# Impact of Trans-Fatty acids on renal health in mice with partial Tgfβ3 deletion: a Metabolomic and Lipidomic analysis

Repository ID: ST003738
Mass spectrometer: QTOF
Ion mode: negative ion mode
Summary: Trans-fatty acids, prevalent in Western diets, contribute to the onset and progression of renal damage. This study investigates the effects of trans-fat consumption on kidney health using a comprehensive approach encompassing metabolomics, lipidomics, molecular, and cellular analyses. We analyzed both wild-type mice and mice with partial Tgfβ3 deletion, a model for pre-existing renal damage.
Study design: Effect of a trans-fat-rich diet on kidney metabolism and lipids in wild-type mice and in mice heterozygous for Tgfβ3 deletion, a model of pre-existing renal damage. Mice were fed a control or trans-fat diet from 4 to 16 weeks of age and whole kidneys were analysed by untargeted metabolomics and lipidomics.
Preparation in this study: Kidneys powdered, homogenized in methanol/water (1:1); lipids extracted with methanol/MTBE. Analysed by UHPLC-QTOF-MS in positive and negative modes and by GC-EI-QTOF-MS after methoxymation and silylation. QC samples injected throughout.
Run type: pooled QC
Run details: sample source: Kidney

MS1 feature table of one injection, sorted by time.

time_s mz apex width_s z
1625 290.985 9.9e2 48 -
1625 268.983 9.7e2 109 -
1626 321.894 9.5e2 14 -
1627 262.911 1.0e3 19 -
1628 174.908 1.1e3 213 -
1628 258.982 1.0e3 55 -
1629 86.977 1.7e3 124 -
1629 215.866 9.9e2 110 -
1629 494.873 9.5e2 18 -
1629 170.911 9.3e2 29 -
1630 129.867 2.0e3 246 -
1630 336.877 1.3e3 20 -
1630 178.910 9.3e2 15 -
1631 129.976 2.4e3 610 -
1631 788.946 1.6e3 501 -
1631 351.906 1.1e3 13 -
1632 573.789 1.1e3 106 -
1632 250.941 9.3e2 5 -
1633 288.936 3.4e3 653 -
1635 233.941 1.1e3 9 -
1636 201.894 9.2e2 23 -
1637 188.933 1.7e3 16 -
1637 305.861 1.1e3 45 -
1637 339.876 1.1e3 60 -
1639 148.917 1.2e3 186 -
1639 310.859 1.1e3 35 -
1639 141.889 1.0e3 31 -
1639 806.971 1.0e3 26 -
1640 143.938 1.4e3 64 -
1640 378.981 1.3e3 216 -
1640 184.920 9.6e2 19 -
1641 340.857 1.4e3 145 -
1642 128.877 3.6e3 488 -
1642 362.942 1.8e3 532 -
1644 147.011 1.4e3 605 -
1644 296.989 1.0e3 67 -
1644 290.934 9.6e2 66 -
1645 218.868 3.5e3 703 -
1645 191.931 1.4e3 64 -
1645 233.929 1.1e3 7 -
1645 233.945 1.1e3 10 -
1645 344.863 9.9e2 23 -
1646 305.866 1.1e3 13 -
1647 336.868 1.7e3 14 -
1648 306.913 1.5e3 281 -
1648 229.917 9.5e2 31 -
1650 476.830 9.1e2 33 -
1652 533.020 1.1e3 93 -
1652 301.932 9.9e2 42 -
1653 160.976 2.4e3 14 -
1653 124.935 1.1e3 43 -
1654 181.926 1.0e3 14 -
1655 136.863 2.0e3 368 -
1656 308.906 9.5e2 42 -
1657 166.923 1.2e3 64 -
1657 336.877 1.2e3 17 -
1658 297.901 1.1e3 95 -
1659 233.930 1.2e3 10 -
1659 291.884 1.1e3 81 -
1659 416.848 1.1e3 52 -
1660 398.884 1.2e3 93 -
1661 170.912 9.8e2 23 -
1662 97.946 1.0e3 78 -
1664 336.859 1.7e3 32 -
1664 421.841 1.3e3 482 -
1666 222.950 1.4e3 304 -
1666 219.951 1.2e3 12 -
1666 411.880 9.8e2 44 -
1666 295.989 9.4e2 39 -
1667 179.013 9.3e2 47 -
1668 303.882 1.1e3 59 -
1668 250.145 1.0e3 40 -
1670 148.951 1.1e3 26 -
1670 1049.934 9.6e2 104 -
1670 225.915 9.3e2 13 -
1670 454.975 9.2e2 7 -
1671 303.861 1.1e3 12 -
1671 248.936 9.1e2 7 -
1672 116.986 1.7e3 34 -
1672 324.888 1.7e3 129 -
1672 340.203 1.0e3 85 -
1674 165.041 1.0e3 7 -
1675 144.923 1.2e3 115 -
1676 236.928 1.3e3 192 -
1676 482.818 1.1e3 18 -
1677 306.911 1.0e3 7 -
1677 608.806 9.4e2 23 -
1678 188.947 1.9e3 70 -
1678 213.916 1.4e3 566 -
1678 173.909 1.0e3 26 -
1680 856.948 1.0e3 93 -
1682 806.961 1.1e3 8 -
1682 174.997 9.4e2 13 -
1683 219.952 1.5e3 19 -
1683 164.836 9.3e2 10 -
1685 191.949 2.9e3 717 -
1685 276.899 9.9e2 8 -
1685 170.911 9.5e2 18 -
1688 233.930 1.0e3 5 -
1688 511.821 9.4e2 183 -
1688 712.835 9.3e2 18 -
1689 336.866 1.6e3 31 -
1691 305.861 1.3e3 48 -
1691 305.918 1.0e3 18 -
1692 256.934 1.3e3 243 -
1692 327.183 9.4e2 10 -
1693 233.943 1.1e3 19 -
1693 480.879 1.1e3 176 -
1694 224.965 9.9e2 27 -
1694 367.907 9.3e2 14 -
1694 344.864 9.2e2 21 -
1695 148.952 1.0e3 23 -
1695 460.986 1.0e3 96 -
1695 290.934 1.0e3 41 -
1695 474.977 9.3e2 22 -
1696 188.934 1.7e3 73 -
1696 278.908 9.4e2 25 -
1697 540.820 1.0e3 111 -
1698 178.951 1.5e3 85 -
1698 321.893 9.6e2 22 -
1699 526.977 1.1e3 25 -
1701 215.867 1.0e3 14 -
1702 233.930 1.0e3 20 -
1703 478.823 1.0e3 12 -
1704 303.861 1.0e3 33 -
1704 754.075 1.0e3 305 -
1704 468.833 9.5e2 31 -
1704 224.965 9.5e2 14 -
1705 295.988 1.1e3 37 -
1705 376.950 1.1e3 22 -
1706 308.860 1.1e3 112 -
1706 730.050 9.7e2 72 -
1709 449.970 1.0e3 55 -
1710 178.953 1.2e3 9 -
1710 250.982 1.0e3 45 -
1710 274.863 9.4e2 113 -
1711 166.924 1.2e3 103 -
1711 524.978 9.7e2 43 -
1711 339.877 9.6e2 52 -
1712 152.979 1.1e3 57 -
1712 728.807 1.0e3 35 -
1712 323.897 9.6e2 15 -
1712 411.880 9.3e2 33 -
1713 339.988 1.4e3 297 -
1713 340.984 1.2e3 122 -
1714 191.931 1.8e3 22 -
1715 143.938 1.8e3 69 -
1715 225.897 1.3e3 378 -
1715 268.897 1.1e3 421 -
1715 151.895 1.0e3 54 -
1716 269.131 9.3e2 83 -
1717 367.903 1.0e3 59 -
1718 310.859 1.0e3 60 -
1719 319.892 9.8e2 26 -
1719 236.947 9.7e2 9 -
1720 196.920 1.4e3 374 -
1720 150.961 1.2e3 313 -
1720 272.961 9.1e2 11 -
1721 416.848 1.0e3 81 -
1722 248.887 1.0e3 11 -
1722 181.924 1.0e3 12 -
1723 129.880 2.7e3 488 -
1724 179.013 9.5e2 13 -
1724 191.001 9.3e2 11 -
1725 116.986 1.5e3 53 -
1725 173.909 1.0e3 10 -
1725 248.937 9.6e2 11 -
1725 321.896 9.4e2 24 -
1725 473.284 9.2e2 38 -
1726 336.868 1.3e3 16 -
1727 344.864 1.0e3 36 -
1728 221.025 1.4e3 484 -
1728 510.981 1.1e3 130 -
1728 124.934 9.7e2 24 -
1728 806.963 9.4e2 54 -
1730 130.888 2.0e3 351 -
1730 148.951 9.5e2 11 -
1731 151.895 1.0e3 5 -
1731 162.933 9.6e2 13 -
1732 511.821 1.1e3 201 -
1732 270.977 1.0e3 33 -
1732 143.950 9.5e2 5 -
1732 97.946 9.2e2 11 -
1733 462.974 1.0e3 13 -
1734 340.857 1.2e3 95 -
1734 200.987 1.1e3 37 -
1734 144.923 1.0e3 13 -
1734 351.907 9.5e2 74 -
1736 191.931 1.4e3 6 -
1737 336.877 1.2e3 23 -
1737 305.863 1.1e3 18 -
1737 117.935 9.9e2 9 -
1738 262.858 3.2e3 701 -
1738 462.977 1.1e3 62 -
1738 295.989 1.1e3 59 -
1740 336.859 1.5e3 23 -
1740 324.888 1.4e3 68 -
1740 233.931 1.3e3 8 -
1740 224.965 1.2e3 120 -
1741 365.889 1.5e3 270 -
